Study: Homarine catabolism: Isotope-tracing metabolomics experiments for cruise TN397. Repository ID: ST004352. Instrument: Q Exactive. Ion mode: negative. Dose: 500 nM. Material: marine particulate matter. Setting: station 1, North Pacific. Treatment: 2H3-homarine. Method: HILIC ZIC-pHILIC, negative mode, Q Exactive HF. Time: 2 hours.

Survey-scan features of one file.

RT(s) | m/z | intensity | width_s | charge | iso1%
5 | 61.9871 | 3.0e7 | 4 | - | -
5 | 94.9795 | 2.2e7 | 3 | - | -
5 | 82.9530 | 3.5e6 | 4 | - | -
5 | 85.9986 | 2.4e6 | 4 | - | -
5 | 116.9275 | 1.4e6 | 4 | - | -
5 | 84.9500 | 1.3e6 | 4 | - | -
5 | 83.0239 | 9.6e6 | 4 | 1 | 2
5 | 80.9640 | 6.4e6 | 7 | - | -
5 | 68.0130 | 6.2e6 | 4 | - | -
5 | 109.0396 | 6.1e6 | 3 | - | -
5 | 98.0236 | 3.1e6 | 4 | 1 | 5
5 | 122.0349 | 3.0e6 | 5 | - | -
5 | 91.0290 | 2.8e6 | 4 | 1 | 7
5 | 86.0236 | 2.8e6 | 4 | - | -
5 | 92.0243 | 2.6e6 | 4 | 1 | 4
5 | 107.0240 | 2.3e6 | 3 | - | -
5 | 136.0507 | 2.1e6 | 3 | - | -
5 | 125.0346 | 1.8e6 | 6 | - | -
5 | 65.9973 | 1.8e6 | 3 | - | -
5 | 74.0236 | 1.8e6 | 5 | - | -
5 | 82.0287 | 1.7e6 | 4 | - | -
5 | 134.0350 | 1.6e6 | 3 | - | -
5 | 99.0189 | 1.6e6 | 3 | - | -
5 | 75.0076 | 1.6e6 | 5 | - | -
5 | 111.0189 | 1.5e6 | 4 | - | -
5 | 96.0080 | 1.5e6 | 4 | - | -
5 | 148.0507 | 1.5e6 | 3 | 1 | 7
5 | 97.0396 | 1.4e6 | 3 | - | -
5 | 93.0083 | 1.4e6 | 3 | - | -
5 | 69.0082 | 1.4e6 | 6 | - | -
5 | 121.0397 | 1.2e6 | 3 | - | -
5 | 113.0345 | 1.2e6 | 3 | - | -
5 | 88.0392 | 1.1e6 | 3 | - | -
5 | 132.0557 | 1.1e6 | 32 | - | -
5 | 110.0349 | 1.1e6 | 3 | - | -
5 | 137.0347 | 1.1e6 | 5 | - | -
5 | 81.0446 | 1.0e6 | 4 | - | -
5 | 105.0447 | 9.6e5 | 4 | - | -
5 | 124.0506 | 9.2e5 | 3 | - | -
5 | 123.0190 | 9.0e5 | 3 | - | -
5 | 114.0186 | 8.8e5 | 4 | - | -
5 | 152.0457 | 8.7e5 | 3 | - | -
5 | 140.0456 | 8.1e5 | 3 | - | -
5 | 145.0511 | 7.7e5 | 4 | - | -
5 | 82.0399 | 7.7e5 | 5 | - | -
5 | 111.0553 | 7.4e5 | 4 | - | -
5 | 163.0618 | 7.3e5 | 4 | - | -
5 | 164.0458 | 7.1e5 | 3 | - | -
5 | 100.0393 | 6.9e5 | 4 | - | -
5 | 100.0029 | 6.8e5 | 4 | - | -
5 | 84.0079 | 6.7e5 | 5 | - | -
5 | 139.0504 | 6.4e5 | 3 | - | -
5 | 123.0553 | 6.3e5 | 7 | - | -
5 | 94.0036 | 6.3e5 | 4 | - | -
5 | 150.0300 | 6.3e5 | 4 | - | -
5 | 175.0619 | 6.2e5 | 4 | - | -
5 | 120.0192 | 6.1e5 | 3 | - | -
5 | 67.0289 | 5.5e5 | 3 | - | -
5 | 138.0300 | 5.5e5 | 4 | - | -
5 | 101.0233 | 5.4e5 | 4 | - | -
5 | 110.0236 | 5.3e5 | 5 | - | -
5 | 150.0665 | 5.3e5 | 4 | - | -
5 | 116.0244 | 5.2e5 | 3 | - | -
5 | 118.0400 | 5.2e5 | 4 | - | -
5 | 87.0188 | 5.2e5 | 5 | - | -
5 | 131.0354 | 5.1e5 | 22 | - | -
5 | 127.0503 | 5.0e5 | 3 | - | -
5 | 166.0614 | 5.0e5 | 3 | - | -
5 | 84.0192 | 5.0e5 | 6 | - | -
5 | 149.0460 | 4.8e5 | 3 | - | -
7 | 65.0133 | 4.0e6 | 4 | 1 | 3
7 | 73.0157 | 2.7e6 | 4 | - | -
7 | 76.0028 | 1.0e6 | 3 | - | -
8 | 98.9657 | 8.5e5 | 15 | - | -
9 | 96.9686 | 2.3e6 | 25 | - | -
10 | 82.0399 | 1.1e6 | 5 | - | -
19 | 61.0173 | 5.0e5 | 14 | - | -
22 | 61.0165 | 5.8e5 | 9 | - | -
31 | 61.0166 | 6.5e5 | 7 | - | -
33 | 82.0399 | 1.6e6 | 23 | 1 | 3
33 | 80.9640 | 1.2e6 | 13 | - | -
33 | 92.0242 | 1.1e6 | 20 | 1 | 5
34 | 107.0352 | 2.2e6 | 33 | - | -
34 | 91.0290 | 1.8e6 | 22 | - | -
34 | 109.0396 | 1.6e6 | 11 | - | -
34 | 120.0556 | 8.2e5 | 34 | - | -
34 | 121.0509 | 5.2e5 | 7 | - | -
40 | 61.9871 | 4.5e6 | 11 | - | -
43 | 91.0290 | 1.3e6 | 6 | - | -
44 | 82.0399 | 1.1e6 | 10 | 1 | 3
44 | 92.0243 | 8.2e5 | 11 | - | -
53 | 91.0290 | 1.8e6 | 22 | - | -
53 | 109.0396 | 1.7e6 | 31 | - | -
53 | 82.0399 | 1.7e6 | 5 | - | -
53 | 80.9640 | 9.8e5 | 6 | - | -
53 | 76.9868 | 5.4e5 | 5 | - | -
53 | 130.0400 | 5.2e5 | 6 | - | -
54 | 107.0433 | 7.8e5 | 23 | - | -
54 | 121.0509 | 5.5e5 | 28 | - | -
56 | 61.9871 | 4.2e6 | 17 | - | -
56 | 96.9686 | 8.7e5 | 4 | - | -
56 | 80.9640 | 1.1e6 | 7 | - | -
59 | 96.9686 | 8.4e5 | 9 | - | -
65 | 82.0399 | 1.7e6 | 16 | - | -
66 | 120.0556 | 7.6e5 | 36 | 1 | 8
67 | 61.0173 | 6.9e5 | 5 | - | -
68 | 96.9686 | 8.7e5 | 12 | - | -
69 | 80.9640 | 9.9e5 | 11 | - | -
69 | 61.0165 | 7.8e5 | 12 | - | -
74 | 81.0446 | 5.4e5 | 13 | - | -
77 | 91.0290 | 1.6e6 | 12 | - | -
79 | 109.0396 | 1.7e6 | 4 | - | -
79 | 105.0447 | 7.2e5 | 48 | - | -
79 | 237.0355 | 4.7e5 | 6 | - | -
82 | 223.0197 | 2.0e6 | 6 | 1 | 6
82 | 80.9640 | 9.4e5 | 11 | - | -
83 | 61.9871 | 3.8e6 | 7 | - | -
83 | 171.1383 | 5.0e5 | 7 | 1 | 10
84 | 209.0945 | 9.0e5 | 7 | 1 | 12
85 | 157.1226 | 2.7e6 | 6 | 1 | 9
86 | 107.0352 | 2.5e6 | 20 | - | -
86 | 109.0396 | 2.1e6 | 13 | - | -
86 | 92.0243 | 1.4e6 | 41 | - | -
86 | 68.0129 | 1.1e6 | 5 | - | -
86 | 66.0085 | 8.8e5 | 4 | - | -
86 | 61.0165 | 7.3e5 | 6 | - | -
86 | 131.0354 | 6.5e5 | 6 | - | -
86 | 95.0239 | 5.8e5 | 4 | - | -
86 | 122.0349 | 5.8e5 | 4 | - | -
87 | 61.0173 | 5.9e5 | 7 | - | -
89 | 143.1068 | 9.2e5 | 7 | 1 | 9
89 | 319.1400 | 6.4e5 | 7 | 1 | 19
93 | 61.9871 | 3.8e6 | 11 | - | -
93 | 91.0290 | 1.9e6 | 18 | - | -
93 | 132.0557 | 1.3e6 | 48 | - | -
93 | 118.0400 | 6.0e5 | 9 | - | -
96 | 197.0814 | 6.4e5 | 6 | - | -
96 | 129.0911 | 5.9e5 | 6 | - | -
97 | 109.0396 | 1.6e6 | 5 | - | -
97 | 158.9109 | 1.3e6 | 6 | - | -
97 | 81.0446 | 6.3e5 | 6 | - | -
97 | 136.0506 | 5.2e5 | 20 | - | -
98 | 160.9106 | 1.1e6 | 6 | - | -
101 | 248.9733 | 2.9e7 | 463 | - | -
102 | 109.0396 | 1.3e6 | 5 | - | -
102 | 91.0290 | 1.2e6 | 4 | - | -
102 | 227.0922 | 1.0e6 | 9 | 1 | 12
103 | 96.9686 | 7.6e5 | 32 | - | -
105 | 61.9871 | 4.2e6 | 11 | - | -
106 | 149.0599 | 5.2e5 | 6 | - | -
107 | 115.0754 | 1.6e6 | 6 | 1 | 8
109 | 81.0446 | 5.6e5 | 9 | - | -
110 | 159.0839 | 1.8e6 | 9 | 1 | 10
110 | 109.0396 | 1.7e6 | 16 | - | -
110 | 82.0399 | 1.5e6 | 24 | - | -
110 | 92.0243 | 1.2e6 | 30 | - | -
113 | 61.9871 | 4.1e6 | 10 | - | -
114 | 87.0440 | 4.7e5 | 103 | - | -
115 | 61.0166 | 9.1e5 | 7 | - | -
116 | 61.0174 | 5.8e5 | 8 | - | -
117 | 135.0442 | 8.5e5 | 6 | - | -
118 | 82.0399 | 1.0e6 | 5 | - | -
120 | 61.9871 | 4.0e6 | 6 | - | -
124 | 109.0396 | 1.5e6 | 11 | - | -
124 | 132.0557 | 1.3e6 | 10 | - | -
124 | 80.9640 | 9.6e5 | 13 | - | -
124 | 133.0509 | 7.0e5 | 10 | - | -
124 | 105.0447 | 6.8e5 | 7 | - | -
124 | 130.0400 | 5.8e5 | 10 | 1 | 6
126 | 61.0166 | 8.6e5 | 15 | - | -
128 | 101.0597 | 1.3e6 | 6 | 1 | 5
131 | 109.0096 | 1.3e6 | 5 | - | -
131 | 96.9686 | 6.8e5 | 34 | - | -
132 | 61.9871 | 4.2e6 | 11 | - | -
133 | 61.0174 | 4.9e5 | 3 | - | -
134 | 91.0209 | 4.7e6 | 5 | - | -
135 | 106.0399 | 1.7e7 | 10 | 1 | 6
135 | 121.0284 | 3.8e6 | 5 | 1 | 7
135 | 107.0352 | 2.5e6 | 10 | - | -
135 | 109.0396 | 2.1e6 | 4 | - | -
135 | 91.0290 | 2.0e6 | 34 | - | -
135 | 208.1101 | 1.0e6 | 9 | - | -
135 | 209.0452 | 9.3e5 | 5 | 1 | 11
135 | 131.0354 | 5.9e5 | 5 | - | -
136 | 82.0399 | 1.7e6 | 16 | - | -
136 | 92.0242 | 1.5e6 | 6 | 1 | 4
136 | 68.0129 | 1.1e6 | 6 | - | -
136 | 81.0446 | 1.0e6 | 6 | - | -
136 | 66.0085 | 9.0e5 | 4 | - | -
136 | 265.1295 | 8.1e5 | 5 | 1 | 14
136 | 121.0509 | 7.3e5 | 5 | - | -
136 | 82.0287 | 6.7e5 | 13 | - | -
136 | 124.0506 | 6.2e5 | 9 | - | -
136 | 122.0349 | 5.6e5 | 5 | - | -
136 | 95.0239 | 5.6e5 | 6 | - | -
136 | 97.0396 | 5.4e5 | 5 | - | -
136 | 245.0667 | 5.3e5 | 4 | - | -
136 | 147.0668 | 4.9e5 | 9 | - | -
137 | 178.0265 | 8.0e5 | 3 | 2 | 21
138 | 87.0440 | 1.9e6 | 4 | 1 | 4
138 | 207.1023 | 5.5e5 | 5 | 2 | 35
139 | 85.0283 | 8.9e5 | 5 | - | -
140 | 91.0290 | 1.4e6 | 9 | - | -
140 | 80.9640 | 1.1e6 | 15 | - | -
148 | 96.9687 | 7.7e5 | 88 | - | -
151 | 91.0290 | 1.6e6 | 6 | - | -
151 | 82.0399 | 1.4e6 | 12 | - | -
154 | 80.9640 | 9.3e5 | 5 | - | -
155 | 107.0352 | 2.1e6 | 11 | - | -
155 | 109.0396 | 1.7e6 | 11 | 1 | 8
155 | 91.0290 | 1.6e6 | 16 | - | -
155 | 92.0243 | 1.0e6 | 16 | - | -
155 | 61.9871 | 4.0e6 | 6 | - | -
158 | 114.9352 | 5.1e5 | 10 | - | -
161 | 109.0396 | 1.5e6 | 4 | - | -
167 | 109.0396 | 1.2e6 | 10 | - | -
172 | 91.0290 | 1.1e6 | 5 | - | -
172 | 61.0165 | 7.9e5 | 5 | - | -
174 | 80.9640 | 1.3e6 | 42 | - | -
177 | 61.9871 | 4.2e6 | 12 | - | -
180 | 61.9871 | 4.1e6 | 8 | - | -
181 | 81.0446 | 9.0e5 | 22 | - | -
181 | 66.0085 | 7.6e5 | 6 | - | -
183 | 87.0440 | 5.6e5 | 77 | - | -
184 | 91.0290 | 1.7e6 | 10 | - | -
184 | 82.0399 | 1.6e6 | 8 | 1 | 4
184 | 61.0174 | 8.8e5 | 9 | - | -
187 | 109.0396 | 2.0e6 | 17 | - | -
187 | 91.0290 | 1.7e6 | 5 | - | -
187 | 82.0399 | 1.4e6 | 5 | - | -
187 | 61.0165 | 1.1e6 | 6 | - | -
187 | 283.2644 | 5.6e5 | 396 | - | -
194 | 82.0399 | 1.0e6 | 5 | - | -
200 | 109.0396 | 1.9e6 | 26 | - | -
200 | 91.0290 | 1.8e6 | 14 | - | -
200 | 92.0243 | 1.3e6 | 9 | - | -
200 | 120.0557 | 8.7e5 | 15 | - | -
201 | 61.9871 | 3.8e6 | 4 | - | -
207 | 61.0174 | 5.6e5 | 6 | - | -
208 | 82.0399 | 1.5e6 | 14 | - | -
208 | 92.0243 | 1.2e6 | 12 | - | -
208 | 81.0446 | 6.7e5 | 7 | - | -
208 | 130.0401 | 5.5e5 | 21 | - | -
208 | 66.0085 | 4.9e5 | 18 | - | -
211 | 61.9871 | 4.1e6 | 16 | - | -
211 | 61.0166 | 1.0e6 | 6 | - | -
218 | 80.9640 | 9.3e5 | 22 | - | -
222 | 91.0290 | 2.0e6 | 47 | - | -
222 | 105.0447 | 7.4e5 | 18 | - | -
222 | 109.0396 | 1.9e6 | 10 | - | -
222 | 121.0509 | 6.4e5 | 15 | - | -
225 | 82.0399 | 1.9e6 | 15 | 1 | 3
225 | 92.0242 | 1.3e6 | 4 | 1 | 6
225 | 81.0446 | 7.1e5 | 17 | 1 | 8
226 | 80.9640 | 1.0e6 | 19 | - | -
230 | 61.9871 | 4.9e6 | 14 | - | -
232 | 207.0659 | 5.9e5 | 5 | 1 | 10
233 | 105.0447 | 5.7e5 | 5 | - | -
236 | 92.0243 | 1.3e6 | 26 | - | -
242 | 82.0399 | 1.4e6 | 10 | - | -
242 | 61.0174 | 6.0e5 | 5 | - | -
243 | 109.0396 | 1.8e6 | 30 | - | -
243 | 61.0165 | 6.2e5 | 6 | - | -
244 | 126.9040 | 1.1e6 | 6 | - | -
244 | 124.0506 | 5.0e5 | 22 | - | -
247 | 126.9040 | 1.3e6 | 7 | - | -
251 | 87.0440 | 5.1e5 | 181 | - | -
252 | 80.9640 | 1.0e6 | 12 | - | -
253 | 255.2330 | 7.4e5 | 407 | - | -
253 | 249.9767 | 6.5e5 | 446 | - | -
254 | 61.9871 | 4.2e7 | 15 | - | -
254 | 80.9640 | 9.7e5 | 13 | - | -
260 | 132.0557 | 1.4e6 | 36 | - | -
262 | 120.0557 | 1.1e6 | 36 | - | -
265 | 71.0127 | 1.1e6 | 51 | - | -
268 | 82.0399 | 2.0e6 | 34 | 1 | 3
268 | 110.0349 | 6.9e5 | 39 | - | -
269 | 122.0349 | 6.3e5 | 34 | - | -
271 | 132.0557 | 1.6e6 | 5 | - | -
272 | 107.0433 | 1.3e6 | 24 | 1 | 5
272 | 105.0447 | 1.0e6 | 26 | - | -
272 | 136.0507 | 8.7e5 | 35 | - | -
273 | 61.9871 | 5.1e6 | 9 | - | -
274 | 61.0166 | 9.1e5 | 10 | - | -
276 | 105.0447 | 6.6e5 | 4 | - | -
284 | 121.0509 | 1.1e6 | 19 | 1 | 6
284 | 118.0400 | 7.7e5 | 12 | - | -
284 | 107.0240 | 4.9e5 | 19 | - | -
285 | 82.0399 | 2.1e6 | 23 | 1 | 4
285 | 132.0557 | 1.8e6 | 21 | - | -
285 | 120.0557 | 1.3e6 | 20 | - | -
285 | 81.0446 | 1.1e6 | 40 | - | -
285 | 82.0287 | 7.4e5 | 57 | - | -
286 | 80.9640 | 8.2e5 | 4 | - | -
287 | 89.0233 | 2.4e6 | 37 | 1 | 4
291 | 90.0086 | 5.1e5 | 46 | - | -
295 | 61.0175 | 7.3e5 | 7 | - | -
295 | 61.0165 | 1.1e6 | 10 | - | -
301 | 107.0433 | 1.2e6 | 57 | - | -
301 | 120.0557 | 1.2e6 | 19 | - | -
301 | 105.0447 | 1.1e6 | 45 | - | -
301 | 121.0509 | 9.6e5 | 9 | - | -
301 | 110.0349 | 7.3e5 | 42 | - | -
301 | 97.0396 | 5.4e5 | 137 | - | -
302 | 92.0243 | 2.0e6 | 60 | - | -
302 | 68.0130 | 1.2e6 | 62 | - | -
302 | 111.0553 | 8.1e5 | 70 | - | -
302 | 124.0506 | 7.6e5 | 26 | - | -
302 | 95.0239 | 7.2e5 | 5 | - | -
302 | 157.0512 | 5.9e5 | 97 | - | -
304 | 61.0173 | 6.1e5 | 5 | - | -
312 | 81.0446 | 9.7e5 | 26 | - | -
313 | 121.0509 | 8.2e5 | 5 | - | -
316 | 80.9640 | 9.6e5 | 54 | - | -
319 | 132.0557 | 1.7e6 | 37 | - | -
319 | 131.0354 | 9.5e5 | 7 | - | -
320 | 93.0002 | 5.9e5 | 15 | - | -
328 | 61.0167 | 7.3e5 | 9 | - | -
329 | 81.0446 | 9.0e5 | 8 | - | -
329 | 61.0007 | 5.4e5 | 93 | - | -
336 | 130.0401 | 9.0e5 | 74 | - | -
339 | 81.0447 | 1.0e6 | 60 | - | -
340 | 132.0557 | 2.0e6 | 24 | 1 | 8
340 | 92.0243 | 1.9e6 | 38 | - | -
340 | 120.0557 | 1.4e6 | 29 | - | -
340 | 145.0511 | 1.4e6 | 120 | - | -
340 | 121.0509 | 1.1e6 | 25 | - | -
340 | 118.0400 | 8.8e5 | 23 | - | -
340 | 124.0506 | 7.8e5 | 83 | - | -
340 | 147.0667 | 7.6e5 | 80 | - | -
340 | 110.0349 | 7.4e5 | 21 | - | -
340 | 150.0664 | 7.2e5 | 70 | - | -
340 | 76.9688 | 7.0e5 | 172 | - | -
340 | 95.9790 | 5.6e5 | 126 | - | -
341 | 106.0400 | 2.7e7 | 120 | 1 | 5
341 | 107.0352 | 4.4e6 | 97 | - | -
341 | 91.0290 | 3.0e6 | 143 | - | -
341 | 133.0510 | 1.1e6 | 120 | - | -
341 | 96.0556 | 6.1e5 | 101 | - | -
343 | 89.0233 | 2.2e6 | 46 | - | -
345 | 120.0556 | 1.6e6 | 10 | - | -
345 | 105.0447 | 1.4e6 | 31 | - | -
345 | 121.0509 | 9.9e5 | 5 | - | -
345 | 171.0669 | 6.5e5 | 102 | - | -
345 | 135.0667 | 4.7e5 | 41 | - | -
347 | 135.9441 | 1.2e6 | 364 | - | -
350 | 82.0399 | 1.9e6 | 16 | - | -
350 | 61.0173 | 5.9e5 | 7 | - | -
351 | 80.9640 | 1.0e6 | 48 | - | -
359 | 132.0557 | 1.9e6 | 5 | - | -
360 | 120.0556 | 1.4e6 | 12 | - | -
360 | 105.0447 | 1.0e6 | 13 | - | -
363 | 61.0167 | 9.6e5 | 5 | - | -
364 | 132.0557 | 2.0e6 | 6 | - | -
364 | 121.0509 | 1.3e6 | 30 | 1 | 9
364 | 136.0507 | 1.0e6 | 31 | - | -
364 | 118.0400 | 8.2e5 | 13 | - | -
372 | 61.0166 | 7.3e5 | 10 | - | -
374 | 83.0239 | 4.3e6 | 98 | - | -
374 | 109.0396 | 3.3e6 | 134 | - | -
374 | 82.0399 | 2.4e6 | 32 | 1 | 4
374 | 92.0243 | 1.9e6 | 41 | 1 | 4
374 | 68.0130 | 1.2e6 | 77 | - | -
374 | 105.0447 | 1.1e6 | 27 | - | -
374 | 110.0349 | 8.7e5 | 11 | - | -
374 | 82.0287 | 8.5e5 | 87 | - | -
374 | 163.0618 | 8.0e5 | 127 | 1 | 8
374 | 66.0085 | 7.3e5 | 26 | - | -
374 | 107.0240 | 5.3e5 | 32 | - | -
374 | 138.0663 | 5.0e5 | 80 | - | -
375 | 65.0133 | 2.4e6 | 98 | - | -
375 | 120.0557 | 1.4e6 | 37 | 1 | 9
375 | 123.0553 | 8.5e5 | 120 | - | -
375 | 95.0239 | 7.1e5 | 101 | - | -
375 | 76.9868 | 6.2e5 | 16 | - | -
375 | 159.0668 | 5.2e5 | 26 | 1 | 13
379 | 121.0509 | 9.1e5 | 5 | - | -
379 | 130.0401 | 8.4e5 | 46 | - | -
379 | 122.0349 | 7.6e5 | 70 | - | -
379 | 186.0779 | 5.1e5 | 57 | - | -
389 | 61.9871 | 3.9e6 | 12 | - | -
390 | 132.0557 | 1.9e6 | 33 | - | -
390 | 121.0509 | 1.1e6 | 14 | 1 | 7
390 | 134.0350 | 8.8e5 | 65 | - | -
390 | 118.0400 | 8.8e5 | 23 | - | -
390 | 148.0508 | 8.3e5 | 126 | - | -
390 | 108.0556 | 5.7e5 | 70 | - | -
390 | 61.0166 | 8.1e5 | 4 | - | -
394 | 61.9871 | 4.0e6 | 5 | - | -
397 | 105.0447 | 6.9e5 | 19 | - | -
400 | 61.9871 | 4.1e6 | 5 | - | -
400 | 92.0242 | 1.2e6 | 5 | - | -
404 | 91.0290 | 1.7e6 | 30 | - | -
404 | 92.0243 | 1.2e6 | 16 | - | -
404 | 68.0130 | 9.3e5 | 32 | - | -
405 | 61.9871 | 4.2e6 | 6 | - | -
408 | 61.0166 | 7.1e5 | 10 | - | -
418 | 92.0243 | 1.1e6 | 10 | - | -
418 | 120.0556 | 7.2e5 | 10 | - | -
418 | 136.0507 | 5.5e5 | 14 | - | -
